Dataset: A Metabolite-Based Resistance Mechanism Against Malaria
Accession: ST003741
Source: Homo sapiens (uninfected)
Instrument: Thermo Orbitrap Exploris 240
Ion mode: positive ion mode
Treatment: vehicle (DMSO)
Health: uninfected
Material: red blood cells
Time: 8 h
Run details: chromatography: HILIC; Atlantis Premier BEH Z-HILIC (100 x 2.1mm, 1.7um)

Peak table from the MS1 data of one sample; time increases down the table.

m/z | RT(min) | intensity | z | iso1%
894.4670 | 16.65 | 5.1e5 | - | -
800.5778 | 16.65 | 5.1e5 | - | -
891.7635 | 16.65 | 4.8e5 | - | -
837.9975 | 16.65 | 3.7e5 | 2 | 67
846.8862 | 16.65 | 3.6e5 | - | -
889.1736 | 16.65 | 3.2e5 | - | -
837.1640 | 16.65 | 3.0e5 | - | -
887.1746 | 16.65 | 2.8e5 | - | -
798.6834 | 16.65 | 2.8e5 | - | -
888.5262 | 16.65 | 2.7e5 | - | -
894.4084 | 16.65 | 2.6e5 | - | -
794.4714 | 16.65 | 2.5e5 | - | -
893.7598 | 16.65 | 2.2e5 | - | -
801.3658 | 16.65 | 2.0e5 | - | -
758.4500 | 16.67 | 5.4e5 | - | -
800.5246 | 16.67 | 4.8e5 | - | -
228.1954 | 16.67 | 3.9e5 | - | -
844.7198 | 16.67 | 3.7e5 | - | -
798.6311 | 16.67 | 3.6e5 | - | -
890.1160 | 16.67 | 3.5e5 | - | -
837.0527 | 16.67 | 3.5e5 | - | -
843.1641 | 16.67 | 3.4e5 | - | -
844.8857 | 16.67 | 3.3e5 | 2 | 92
846.1624 | 16.67 | 3.2e5 | - | -
837.9412 | 16.67 | 3.2e5 | 2 | 82
797.7360 | 16.67 | 2.9e5 | - | -
798.7897 | 16.67 | 2.7e5 | - | -
845.3297 | 16.67 | 2.5e5 | - | -
848.3861 | 16.67 | 1.9e5 | - | -
798.0526 | 16.68 | 5.8e5 | - | -
800.6297 | 16.68 | 5.0e5 | - | -
894.6437 | 16.68 | 3.9e5 | 1 | 63
760.3993 | 16.68 | 3.6e5 | - | -
842.9974 | 16.68 | 3.5e5 | - | -
844.1101 | 16.68 | 3.3e5 | - | -
892.4702 | 16.68 | 3.1e5 | - | -
839.2237 | 16.68 | 2.8e5 | 2 | 115
801.9447 | 16.68 | 2.7e5 | - | -
804.2096 | 16.68 | 2.6e5 | - | -
845.4402 | 16.68 | 2.2e5 | - | -
899.1130 | 16.68 | 1.8e5 | - | -
800.4721 | 16.70 | 4.8e5 | - | -
893.5269 | 16.70 | 4.0e5 | - | -
799.6834 | 16.70 | 3.9e5 | 1 | 65
845.1066 | 16.70 | 3.8e5 | - | -
849.9974 | 16.70 | 3.8e5 | - | -
759.7008 | 16.70 | 3.7e5 | - | -
895.9945 | 16.70 | 2.9e5 | - | -
756.5505 | 16.70 | 2.4e5 | - | -
887.2912 | 16.70 | 2.3e5 | - | -
192.0615 | 16.70 | 2.2e5 | - | -
895.0540 | 16.70 | 2.1e5 | - | -
849.1603 | 16.70 | 1.5e5 | - | -
842.8878 | 16.71 | 6.4e5 | - | -
890.3517 | 16.71 | 5.5e5 | - | -
241.9994 | 16.71 | 5.0e5 | - | -
800.4192 | 16.71 | 4.8e5 | - | -
891.7046 | 16.71 | 4.5e5 | - | -
843.9982 | 16.71 | 4.2e5 | - | -
805.4745 | 16.71 | 4.2e5 | - | -
801.8903 | 16.71 | 4.1e5 | - | -
845.2173 | 16.71 | 4.0e5 | - | -
894.9373 | 16.71 | 3.8e5 | - | -
893.7008 | 16.71 | 3.7e5 | - | -
848.6622 | 16.71 | 3.6e5 | - | -
840.7761 | 16.71 | 3.2e5 | - | -
848.9402 | 16.71 | 3.0e5 | - | -
848.8844 | 16.71 | 2.9e5 | - | -
760.4497 | 16.71 | 2.8e5 | - | -
843.0543 | 16.71 | 2.8e5 | - | -
801.5246 | 16.71 | 2.7e5 | - | -
895.8764 | 16.71 | 2.6e5 | - | -
846.0557 | 16.71 | 2.2e5 | 3 | 184
894.8796 | 16.71 | 2.1e5 | - | -
309.9742 | 16.71 | 1.9e5 | - | -
73.5317 | 16.71 | 1.6e5 | - | -
798.5257 | 16.73 | 6.4e5 | - | -
128.0191 | 16.73 | 6.2e5 | - | -
893.4681 | 16.73 | 6.1e5 | - | -
223.9887 | 16.73 | 5.6e5 | - | -
893.6447 | 16.73 | 5.2e5 | - | -
758.3001 | 16.73 | 4.8e5 | - | -
337.9690 | 16.73 | 3.8e5 | - | -
894.7020 | 16.73 | 3.6e5 | - | -
895.8177 | 16.73 | 2.6e5 | - | -
851.3299 | 16.73 | 2.6e5 | 3 | 110
888.9394 | 16.73 | 2.3e5 | - | -
888.4674 | 16.73 | 2.3e5 | - | -
423.9544 | 16.73 | 2.1e5 | - | -
801.5768 | 16.73 | 1.8e5 | - | -
291.9761 | 16.73 | 1.5e5 | - | -
893.3517 | 16.74 | 6.5e5 | 1 | 51
758.3498 | 16.74 | 6.4e5 | - | -
892.4102 | 16.74 | 6.3e5 | - | -
799.5784 | 16.74 | 5.9e5 | - | -
893.5854 | 16.74 | 5.2e5 | 1 | 79
798.9454 | 16.74 | 4.5e5 | - | -
840.7211 | 16.74 | 4.1e5 | - | -
800.7870 | 16.74 | 3.6e5 | - | -
799.7357 | 16.74 | 3.5e5 | - | -
801.7858 | 16.74 | 3.4e5 | - | -
759.6005 | 16.74 | 3.3e5 | 1 | 64
839.8290 | 16.74 | 3.2e5 | - | -
797.8425 | 16.74 | 3.0e5 | - | -
848.7172 | 16.74 | 2.9e5 | 3 | 133
804.7874 | 16.74 | 2.7e5 | - | -
837.8858 | 16.74 | 2.7e5 | - | -
94.0449 | 16.74 | 2.6e5 | - | -
796.5255 | 16.74 | 2.3e5 | - | -
851.2751 | 16.74 | 2.3e5 | - | -
846.1064 | 16.74 | 2.3e5 | 3 | 110
800.1033 | 16.74 | 2.2e5 | - | -
805.3660 | 16.74 | 2.2e5 | - | -
852.7194 | 16.74 | 2.0e5 | - | -
852.5470 | 16.74 | 2.0e5 | - | -
898.6433 | 16.74 | 1.7e5 | - | -
378.9955 | 16.74 | 1.6e5 | - | -
804.4174 | 16.74 | 1.6e5 | - | -
225.9862 | 16.74 | 1.4e5 | - | -
796.4205 | 16.76 | 4.5e5 | - | -
845.1640 | 16.76 | 4.3e5 | - | -
845.0519 | 16.76 | 4.1e5 | - | -
114.0660 | 16.76 | 4.1e5 | - | -
797.6319 | 16.76 | 4.0e5 | - | -
800.8399 | 16.76 | 3.3e5 | - | -
894.5257 | 16.76 | 3.2e5 | - | -
845.2754 | 16.76 | 2.8e5 | - | -
894.7632 | 16.76 | 2.7e5 | - | -
758.7005 | 16.76 | 2.6e5 | - | -
847.7168 | 16.76 | 2.3e5 | 2 | 82
850.0544 | 16.76 | 2.2e5 | 2 | 165
847.8866 | 16.76 | 2.1e5 | 3 | 91
885.5221 | 16.76 | 1.9e5 | - | -
887.5276 | 16.76 | 1.8e5 | - | -
842.2213 | 16.77 | 5.8e5 | - | -
892.3517 | 16.77 | 5.3e5 | - | -
758.2503 | 16.77 | 3.6e5 | 2 | 67
800.7341 | 16.77 | 3.4e5 | - | -
722.3341 | 16.77 | 3.3e5 | - | -
172.1329 | 16.77 | 3.1e5 | - | -
894.8187 | 16.77 | 3.0e5 | - | -
795.9992 | 16.77 | 2.7e5 | - | -
802.8925 | 16.77 | 2.7e5 | - | -
846.2752 | 16.77 | 2.7e5 | - | -
896.0548 | 16.77 | 2.4e5 | - | -
795.3684 | 16.77 | 2.2e5 | - | -
889.2315 | 16.77 | 1.6e5 | - | -
844.9964 | 16.79 | 6.4e5 | - | -
797.9997 | 16.79 | 5.4e5 | - | -
844.9417 | 16.79 | 5.3e5 | 1 | 43
760.6495 | 16.79 | 4.0e5 | - | -
758.6500 | 16.79 | 3.7e5 | - | -
798.7355 | 16.79 | 3.1e5 | - | -
885.4633 | 16.79 | 2.5e5 | - | -
890.2354 | 16.79 | 2.3e5 | - | -
806.5763 | 16.79 | 2.2e5 | - | -
849.3836 | 16.79 | 1.8e5 | - | -
802.5225 | 16.79 | 1.7e5 | - | -
897.7586 | 16.79 | 1.7e5 | - | -
843.9436 | 16.81 | 5.3e5 | - | -
800.3667 | 16.81 | 4.1e5 | - | -
841.9437 | 16.81 | 4.0e5 | - | -
888.2920 | 16.81 | 3.3e5 | - | -
795.0513 | 16.81 | 3.3e5 | - | -
848.0517 | 16.81 | 3.0e5 | - | -
799.7888 | 16.81 | 2.2e5 | - | -
802.0010 | 16.81 | 2.0e5 | - | -
892.8804 | 16.81 | 2.0e5 | - | -
837.3302 | 16.82 | 3.0e5 | - | -
889.0577 | 16.82 | 2.4e5 | - | -
892.5870 | 16.82 | 2.4e5 | - | -
795.9455 | 16.82 | 2.0e5 | - | -
847.9392 | 16.82 | 1.6e5 | - | -
840.2221 | 16.84 | 4.0e5 | - | -
758.1997 | 16.84 | 4.0e5 | - | -
801.8400 | 16.84 | 2.4e5 | - | -
793.2608 | 16.84 | 2.4e5 | - | -
758.6007 | 16.84 | 2.4e5 | - | -
74.0599 | 16.84 | 1.7e5 | - | -
848.6055 | 16.84 | 1.5e5 | - | -
887.8773 | 16.84 | 1.5e5 | - | -
850.1682 | 16.85 | 3.0e5 | - | -
839.4419 | 16.85 | 2.8e5 | - | -
891.4125 | 16.85 | 2.6e5 | - | -
721.0488 | 16.85 | 2.4e5 | - | -
886.4096 | 16.85 | 2.0e5 | - | -
800.6825 | 16.85 | 1.8e5 | - | -
887.2337 | 16.85 | 1.7e5 | - | -
848.3845 | 16.85 | 1.6e5 | - | -
888.4675 | 16.85 | 1.6e5 | - | -
858.3362 | 16.85 | 1.6e5 | - | -
800.2608 | 16.87 | 3.5e5 | - | -
793.9987 | 16.87 | 2.7e5 | - | -
795.2629 | 16.87 | 1.5e5 | - | -
894.1721 | 16.88 | 2.7e5 | - | -
844.7188 | 16.88 | 2.6e5 | - | -
890.2929 | 16.88 | 1.8e5 | - | -
846.8833 | 16.88 | 1.0e5 | - | -
891.5869 | 16.90 | 3.2e5 | - | -
837.2769 | 16.90 | 2.3e5 | - | -
